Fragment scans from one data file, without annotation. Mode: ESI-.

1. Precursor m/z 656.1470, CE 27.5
59.0137|2;61.9883|100;85.0296|3;125.0243|2;147.0449|5;165.0560|2;191.0201|3;227.0348|22;229.0507|2;255.0297|35
256.0347|4;284.0324|65;285.0394|19;301.0320|2;464.0915|3;593.1506|73;594.1526|11

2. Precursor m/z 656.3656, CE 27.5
61.9883|100

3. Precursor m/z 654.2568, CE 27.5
61.9883|100

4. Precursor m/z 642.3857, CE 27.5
61.9883|100

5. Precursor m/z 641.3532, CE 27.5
183.1390|7;211.1339|100;212.1375|5;253.0929|4;447.2233|6

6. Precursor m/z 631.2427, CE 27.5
99.9258|11;116.9286|100;117.0194|2;117.9287|3

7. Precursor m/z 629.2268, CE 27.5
99.9258|10;116.9286|100;117.9287|4

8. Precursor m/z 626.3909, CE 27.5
61.9883|100;78.9589|2

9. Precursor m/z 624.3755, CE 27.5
61.9883|100

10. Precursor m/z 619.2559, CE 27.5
401.1398|2;415.1562|3;416.1635|11;430.1809|2;444.1604|2;459.1825|100;460.1862|12;473.1984|15;474.2040|6;501.1919|2
503.1701|4;518.1958|44;519.1974|5;532.2120|9;533.2192|81;534.2226|14;587.2275|7;619.2560|88

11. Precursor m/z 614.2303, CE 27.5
61.9883|100

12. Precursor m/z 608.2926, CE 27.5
61.9883|100

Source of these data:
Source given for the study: Biancaea decapetala
Acquired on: Q Exactive
Project: Reference metabolome of Biancaea decapetala, several tissues, redundant spectra removed
